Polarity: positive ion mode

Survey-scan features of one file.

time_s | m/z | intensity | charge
109 | 130.974 | 2.0e1 | -
110 | 124.064 | 7.1e0 | -
110 | 281.056 | 6.4e0 | -
112 | 123.045 | 1.1e2 | 1
112 | 130.051 | 6.3e1 | -
112 | 666.071 | 6.1e1 | -
112 | 217.963 | 2.9e1 | -
113 | 334.057 | 1.7e1 | -
113 | 152.060 | 9.9e1 | -
113 | 113.966 | 4.6e1 | -
113 | 347.059 | 3.4e1 | -
113 | 159.034 | 2.5e1 | -
114 | 221.093 | 2.8e1 | -
114 | 121.075 | 7.1e0 | -
114 | 143.119 | 1.2e1 | -
114 | 141.026 | 8.1e0 | -
115 | 170.051 | 8.6e1 | -
115 | 142.051 | 3.7e1 | -
116 | 274.130 | 6.1e0 | -
116 | 334.156 | 4.1e0 | -
117 | 133.111 | 5.1e1 | -
118 | 614.179 | 1.5e1 | -
118 | 269.393 | 1.3e1 | -
118 | 137.069 | 4.4e1 | -
118 | 588.127 | 4.0e1 | -
119 | 141.965 | 5.1e1 | -
119 | 271.085 | 1.1e1 | -
120 | 128.958 | 3.6e1 | -
120 | 114.072 | 1.4e1 | -
120 | 115.032 | 5.1e0 | -
121 | 153.076 | 2.5e1 | -
121 | 148.067 | 1.4e1 | -
121 | 186.080 | 1.3e1 | -
121 | 127.036 | 1.2e1 | -
121 | 129.063 | 7.1e0 | -
122 | 133.109 | 5.6e1 | -
122 | 385.260 | 1.4e1 | -
122 | 374.168 | 9.1e0 | -
122 | 149.948 | 4.1e0 | -
123 | 322.076 | 9.6e0 | -
123 | 145.060 | 1.1e1 | -
123 | 129.049 | 1.1e1 | -
123 | 130.056 | 1.0e1 | -
125 | 130.970 | 3.7e1 | -
125 | 186.956 | 1.4e1 | -
125 | 399.025 | 4.1e0 | -
125 | 150.080 | 4.1e0 | -
126 | 114.971 | 1.2e1 | -
126 | 184.064 | 6.8e1 | -
127 | 115.965 | 1.1e1 | -
127 | 428.032 | 7.4e0 | -
128 | 113.968 | 4.7e1 | -
128 | 153.027 | 1.7e1 | -
128 | 159.967 | 5.1e0 | -
128 | 649.190 | 6.1e0 | -
129 | 148.068 | 1.7e1 | -
129 | 153.955 | 3.3e0 | -
130 | 123.043 | 2.5e1 | -
130 | 154.970 | 8.6e0 | -
130 | 464.100 | 3.1e1 | -
130 | 262.146 | 1.7e1 | -
130 | 568.139 | 1.7e1 | -
131 | 114.975 | 1.4e1 | -
131 | 186.962 | 2.8e1 | -
132 | 127.039 | 1.0e1 | -
133 | 269.115 | 3.0e1 | -
133 | 145.944 | 6.1e0 | -
133 | 137.063 | 1.6e1 | -
134 | 275.091 | 2.1e1 | -
134 | 177.106 | 2.0e1 | -
135 | 112.962 | 8.1e0 | -
136 | 151.103 | 4.7e1 | -
136 | 281.086 | 5.1e0 | -
136 | 182.980 | 5.1e0 | -
136 | 121.032 | 1.1e1 | -
137 | 110.016 | 6.0e0 | -
138 | 113.965 | 4.8e1 | -
138 | 109.030 | 1.5e1 | -
138 | 145.930 | 8.1e0 | -
138 | 385.105 | 4.1e0 | -
139 | 506.121 | 5.1e0 | -
139 | 140.039 | 4.1e0 | -
139 | 268.107 | 1.9e1 | -
140 | 111.027 | 1.6e1 | -
140 | 102.091 | 1.0e1 | -
140 | 120.087 | 9.9e0 | -
140 | 113.029 | 4.1e0 | -
141 | 297.104 | 1.6e1 | -
141 | 114.969 | 1.4e1 | -
141 | 141.050 | 9.1e0 | -
142 | 326.150 | 5.5e0 | -
142 | 169.065 | 4.1e0 | -
142 | 243.055 | 8.1e0 | -
142 | 340.156 | 6.1e0 | -
144 | 102.088 | 9.1e0 | -
145 | 158.964 | 7.2e1 | -
145 | 305.126 | 6.9e1 | -
145 | 128.955 | 4.4e1 | -
145 | 121.088 | 3.2e1 | -
145 | 535.124 | 2.4e1 | -
